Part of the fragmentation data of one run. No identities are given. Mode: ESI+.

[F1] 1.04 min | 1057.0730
943.9900:100 944.9880:25 945.0322:14 498.1394:11 509.4373:9 894.8165:9 808.7975:8 746.7370:7 784.4230:7 451.9293:7 922.0189:7 899.3794:7 861.6497:6 872.0034:6

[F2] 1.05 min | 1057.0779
943.9947:100 944.9872:20 554.9081:13 922.0160:11 620.9229:10 737.9357:9 754.9417:9 505.0455:9 613.9114:9 1013.9598:8 939.7990:7 1022.9673:7 940.8403:7 944.2358:7

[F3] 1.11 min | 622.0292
622.0253:100 540.0206:16 364.1417:13 192.9188:11 483.0625:9 385.0242:9 372.9106:9 333.0242:9 393.9836:9 430.1313:9 554.8993:8 451.1225:8 343.9771:8 373.0262:8

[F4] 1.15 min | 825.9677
825.9663:100 693.9461:29 598.8278:17 770.6376:16 657.9678:16 664.8971:15 446.7562:14 296.9811:14 261.0681:13 421.2074:13 587.9818:13 754.6990:13 789.9869:13 763.0432:13

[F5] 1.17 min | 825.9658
825.9724:100 372.9757:15 642.0591:14 556.9177:13 560.7488:13 510.8678:13 504.0926:12 485.3436:11 459.8142:11 477.4478:11 649.1733:11 522.9976:11 672.7903:10 417.8991:10

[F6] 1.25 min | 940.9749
509.2846:100 375.1104:95 838.9171:92 684.8099:86 922.9879:84 424.4808:82 620.0981:79 678.8961:77 833.7901:69 693.3766:67 644.9963:64 550.8154:62 702.8039:61 425.0716:60

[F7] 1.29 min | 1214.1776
293.1725:100 294.1812:27 249.1538:15 588.1276:14 943.9844:14 943.9194:12 1086.9213:12 478.8996:11 1001.7670:11 982.5642:10 1079.9095:9 945.1511:9 932.6284:9 223.0919:9

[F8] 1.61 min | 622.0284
622.0270:100 392.0216:16 406.7184:13 370.9829:13 281.0563:12 446.9128:11 477.9925:10 521.8904:10 427.8620:10 337.2030:9 414.0107:9 456.8954:9 446.0591:9 363.9007:9

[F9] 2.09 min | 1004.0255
943.9943:100 922.0026:16 944.9892:15 673.9891:10 945.9938:7 947.2582:7 446.8763:7 818.0799:7 547.5095:7 945.0513:7 391.4645:6 985.8108:6 741.7703:6 692.3591:6

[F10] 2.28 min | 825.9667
825.9700:100 606.4709:14 706.1037:14 469.9029:13 557.0673:11 607.0790:10 822.0126:10 824.0270:9 780.2540:7 680.9653:7 357.9077:6 699.0959:6 335.0649:6 823.0034:6

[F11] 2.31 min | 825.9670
825.9733:100 618.8521:22 822.0039:19 538.7482:15 610.2413:15 764.8501:14 594.6053:13 603.0513:13 464.0411:12 603.7817:12 684.8404:12 721.1857:12 547.0634:11 570.8930:11

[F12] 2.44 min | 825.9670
825.9596:100 551.9368:35 218.0110:23 579.8597:20 353.9605:17 633.3787:17 646.8022:15 523.0904:15 422.1053:14 599.8455:14 318.2014:14 203.0669:13 401.1446:12 536.9802:12

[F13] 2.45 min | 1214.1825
293.1733:100 944.0063:62 291.1548:24 294.1717:18 291.1928:13 665.7764:11 600.5061:11 819.0678:11 1097.1417:10 323.0649:10 928.8886:10 845.2162:9 968.1824:9 289.1277:9

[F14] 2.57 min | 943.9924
943.9958:100 454.0744:12 433.4702:11 682.2303:9 602.9994:8 537.0953:8 685.0969:7 506.5597:7 383.4349:7 596.1296:7 623.0120:7 750.0554:7 692.7959:7 798.7091:6

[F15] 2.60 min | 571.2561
301.0734:100 293.1704:81 294.1757:26 302.0752:22 303.0664:18 226.0177:13 295.1085:11 566.9936:11 199.0948:10 552.1964:9 184.0328:9 425.2141:9 304.2837:7 567.2203:7

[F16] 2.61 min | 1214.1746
293.1738:100 294.1708:27 943.9818:10 293.2086:9 291.1576:8 295.1801:8 301.0758:7 1003.5010:6 831.5776:6 946.1631:6 1059.2766:6 811.9592:6 293.3058:5 323.0518:5

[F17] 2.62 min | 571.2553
301.0734:100 293.1723:53 302.0737:23 291.1585:7 411.0234:7 541.0593:7 329.9889:7 431.0002:7 208.0047:6 298.0263:6 433.2730:6 275.0559:6 402.7680:6 363.0463:6

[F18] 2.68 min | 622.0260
622.0233:100 558.0119:36 506.0867:17 330.0320:15 222.0594:15 435.0325:15 339.2321:14 448.9327:14 278.1048:12 294.0351:12 212.1085:11 414.9697:10 219.0308:10 599.0905:10

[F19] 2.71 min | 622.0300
622.0258:100 371.1251:22 311.0154:19 325.0555:18 393.9716:16 350.1895:15 301.0381:15 541.0044:14 290.0334:13 446.9279:13 443.9478:12 359.0995:12 423.0284:12 457.9680:12

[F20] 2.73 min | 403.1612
220.0972:100 221.0972:37 213.0748:19 222.1077:11 235.0657:9 266.9977:9 278.9399:8 282.1090:7 321.2379:6 274.9842:6 199.0719:6 242.0579:6 272.0429:6 383.1435:6

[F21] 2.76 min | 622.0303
622.0275:100 415.9746:14 406.0006:13 558.0302:13 341.2557:11 357.0183:11 209.0263:10 462.0810:10 585.3563:10 468.2373:8 416.1194:8 414.1780:8 420.8681:8 447.2524:8

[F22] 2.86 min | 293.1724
293.1750:100 275.1624:49 275.2188:4 267.0532:4 231.1313:4 221.0576:4 212.9075:3 189.0548:3 193.0491:3 248.1434:3

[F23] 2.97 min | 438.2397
438.2335:100 310.0197:38 323.0700:35 401.0902:31 371.0535:28 214.9791:27 185.0996:25 172.0771:24 247.9899:24 320.1471:24 226.1129:23 239.0873:22 267.1767:22 251.1232:22

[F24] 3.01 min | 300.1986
202.1074:100 216.1226:48 221.1289:20 201.1712:17 298.2124:17 211.8876:15 257.0301:14 200.2059:14 219.2093:13 254.1908:12 238.1508:10 253.1909:10 270.0975:9 226.9964:9

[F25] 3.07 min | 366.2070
208.0966:100 309.1540:67 213.1239:33 233.1391:31 220.1086:25 210.0993:21 223.1551:20 281.1581:20 279.1418:17 251.1470:17 261.1403:16 298.9166:14 279.1624:13 209.0940:12

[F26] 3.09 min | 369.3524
208.0964:100 220.9674:17 178.0552:16 203.1407:15 309.1588:15 166.0581:15 295.0645:13 171.0735:12 251.0560:12 320.9998:11 287.1331:9 344.2065:8 220.1039:8 330.1888:8

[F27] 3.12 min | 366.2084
309.1542:100 279.1406:41 208.0940:39 261.1294:22 220.1031:20 287.1858:17 265.1374:14 280.1528:14 223.1544:13 188.0234:13 213.1229:12 196.1119:12 279.2269:12 199.9677:12

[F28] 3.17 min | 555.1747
247.0482:100 265.0592:47 229.0374:36 401.1125:16 211.0274:14 381.0872:11 391.0838:11 316.0735:11 248.0481:9 289.1769:8 232.1188:8 207.0634:7 402.1148:7 464.0692:7

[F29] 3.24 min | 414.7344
376.1981:100 261.1291:41 279.1432:31 309.1501:29 213.1255:22 220.1130:17 262.1392:16 222.0761:15 310.1639:13 259.0470:13 309.1770:12 251.1478:12 214.1246:11 235.0829:11

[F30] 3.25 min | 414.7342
376.1971:100 261.1358:51 309.1555:49 377.2028:29 279.1463:26 213.1205:18 220.1065:17 310.1632:16 262.1449:16 280.1433:11 213.1419:9 251.1460:9 379.0384:9 195.1017:8

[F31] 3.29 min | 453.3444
453.3465:100 209.1633:37 435.3325:28 226.1890:28 210.1469:22 326.2811:17 336.2332:15 210.1242:10 211.1506:10 183.1568:9 209.2108:8 422.1636:8 181.0791:8 450.1311:7

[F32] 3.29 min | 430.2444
216.1251:100 217.1211:34 271.1728:19 349.1028:17 224.9472:17 177.1024:16 253.9912:15 242.9764:13 221.1011:13 231.0380:13 290.9974:13 204.0646:13 248.1861:12 209.1381:12

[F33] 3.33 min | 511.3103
213.1253:100 204.1025:26 271.1982:21 365.2276:20 317.0031:19 378.9536:19 451.2226:16 246.0057:15 416.8793:15 206.1405:15 491.3176:15 214.1284:15 307.1194:15 290.1014:13

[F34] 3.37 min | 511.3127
213.1229:100 204.0997:37 364.2316:17 350.1222:14 341.1594:13 400.1431:12 222.1312:11 256.9807:11 304.1983:11 275.1667:11 421.8555:11 214.1275:11 360.2114:11 414.9199:10

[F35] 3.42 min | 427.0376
216.1217:100 185.0967:29 217.0694:27 300.1730:15 186.0986:14 308.0315:13 261.0517:13 188.9826:10 401.2918:9 229.0837:9 202.0489:9 242.1394:9 369.0052:8 368.1248:8

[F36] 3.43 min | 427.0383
185.0957:100 216.1252:67 217.0713:26 304.9762:18 227.1375:18 229.0847:16 300.9320:15 216.0611:15 261.0723:15 321.1194:15 187.0737:13 261.0356:13 306.0894:13 314.9444:12

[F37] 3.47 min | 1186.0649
265.0687:100 943.9897:42 266.0723:26 945.0096:24 959.2775:20 908.4034:19 263.0254:16 854.7879:16 461.2139:14 858.9385:14 808.1361:14 675.2224:14 941.5189:13 955.0548:13

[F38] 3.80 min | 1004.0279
943.9910:100 539.0143:18 704.2065:15 867.3104:15 584.1391:12 843.0021:11 706.8132:11 710.7089:11 832.1349:11 957.9327:10 428.2058:10 591.1565:10 707.7556:10 944.9727:10

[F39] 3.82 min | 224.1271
224.1300:100 195.0871:18 166.9874:14 209.0996:14 194.0860:11 180.0606:9 196.0950:8 199.9528:5

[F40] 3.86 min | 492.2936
373.8898:100 269.0984:67 260.9565:60 452.8829:59 481.2754:48 386.9483:47 275.1619:46 352.9636:46 314.7856:44 333.1494:44 455.8610:41 489.3073:41 382.1513:40 317.2074:39

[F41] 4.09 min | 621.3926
371.0751:100 363.8658:97 405.0021:93 581.3013:83 545.7283:80 469.1191:79 361.0780:76 469.9689:76 350.9308:70 210.1161:69 511.0223:69 230.0988:68 300.9802:64 272.1347:64

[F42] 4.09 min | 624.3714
622.0256:100 468.1279:28 370.9290:21 471.2551:20 487.2237:20 293.1761:17 391.0122:17 505.0992:17 524.0823:17 406.8681:17 540.0272:15 271.0423:15 546.1882:15 491.0390:15

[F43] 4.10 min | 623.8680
622.0278:100 351.2187:23 284.1839:20 458.9120:20 199.1214:17 411.0747:17 587.2844:17 513.9565:16 434.8402:14 465.0833:13 477.9782:13 551.2957:13 350.0563:13 188.0360:12

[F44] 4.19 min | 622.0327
622.0334:100 539.9969:36 287.9138:22 354.9539:22 540.0380:17 472.8396:16 342.0027:15 455.9824:15 415.9896:15 612.2703:15 406.0632:14 344.9281:14 417.9763:14 476.9653:14

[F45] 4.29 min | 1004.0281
943.9995:100 945.0056:33 377.4189:19 582.0051:18 255.1037:18 810.7676:17 540.7028:17 758.0743:17 376.1968:16 719.0009:16 945.9968:15 887.8210:15 828.7377:15 496.7857:14

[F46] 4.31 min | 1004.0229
943.9926:100 658.0063:19 206.0673:17 821.1658:15 837.8441:15 921.9922:14 648.2706:14 751.1240:14 453.9859:13 574.0685:12 693.5642:12 429.9275:11 796.7741:11 847.1381:10

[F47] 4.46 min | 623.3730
306.9412:100 255.1270:78 444.9788:77 458.0158:72 477.2872:72 335.1433:70 561.9595:69 284.8624:68 545.8983:67 534.7725:65 314.0375:64 466.8806:64 537.9734:63 419.0443:58

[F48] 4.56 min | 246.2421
246.2408:100 228.2363:19 184.2015:17 228.2651:12 166.8673:11 212.0668:10 200.1998:7

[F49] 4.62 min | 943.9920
943.9913:100 456.1696:11 608.4558:10 697.4053:10 742.7432:9 671.1294:9 192.0661:9 480.9833:8 427.2784:8 780.8238:8 567.3619:7 591.3141:7 866.9937:7 809.7313:6

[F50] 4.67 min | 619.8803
168.1208:100 504.2093:98 188.1008:94 547.7477:91 569.3055:90 362.1864:84 270.0771:78 349.1768:75 289.1393:70 416.7627:70 264.1599:69 177.1085:67 559.0137:67 308.9946:65

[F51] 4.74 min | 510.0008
424.4717:100 209.1177:58 442.4977:58 395.4796:54 451.4838:50 189.0908:49 404.4943:44 274.9719:42 479.3174:40 235.1544:40 292.9404:35 329.1475:34 387.2309:33 337.1419:31

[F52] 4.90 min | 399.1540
232.1695:100 233.1717:24 300.0537:23 255.1313:12 282.0147:11 338.1495:10 290.8773:9 231.0981:8 214.9490:8 311.1169:8 321.1223:8 251.0061:8 303.1159:7 383.2579:7

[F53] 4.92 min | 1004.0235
943.9859:100 944.9813:32 664.9546:19 584.1219:19 911.8867:18 623.1118:18 841.5360:18 331.2088:17 867.0853:16 527.0452:15 754.5858:15 742.7994:14 559.9363:14 421.1020:14

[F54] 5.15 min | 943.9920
943.9930:100 941.5754:11 359.9379:11 528.6353:10 446.9402:9 294.2085:9 941.7355:9 532.0277:9 228.1658:9 401.1852:9 833.1923:8 525.7839:8 805.8284:8 851.1816:8

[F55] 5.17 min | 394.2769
232.1685:100 233.1735:10 316.0144:10 234.1711:9 378.1505:8 209.1342:7 340.8708:7 227.0916:6 304.1134:6 328.9122:6 359.2449:5 325.1669:4

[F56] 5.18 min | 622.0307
622.0256:100 540.0084:30 276.7938:20 332.2236:17 268.8694:16 509.2331:16 413.9910:15 392.0253:14 520.0541:14 377.0122:14 496.1791:14 602.2642:13 620.3782:12 246.8701:11

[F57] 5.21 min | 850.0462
808.0004:100 809.0022:17 810.0242:10 846.4238:6 186.0814:6 787.2582:6 612.9417:5 680.1210:5 770.4678:5 445.9984:5 654.9843:5 289.0005:4 539.0046:4 550.2137:4

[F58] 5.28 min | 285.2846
240.2326:100 241.2338:41 249.9162:10 251.1179:7 240.1885:6 223.1306:5 246.9339:5

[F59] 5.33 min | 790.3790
387.1805:100 409.1613:66 267.1222:45 388.1838:23 268.1241:6 389.1855:5 281.0998:5

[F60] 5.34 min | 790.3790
387.1798:100 409.1607:87 267.1228:53 388.1834:37 268.1241:7 281.1081:5 265.1071:4

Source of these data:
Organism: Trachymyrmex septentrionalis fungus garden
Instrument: maXis
Extract: dichloromethane/methanol
Method: C18 reversed phase, ESI, maXis Q-TOF
Material: fungus garden
Project: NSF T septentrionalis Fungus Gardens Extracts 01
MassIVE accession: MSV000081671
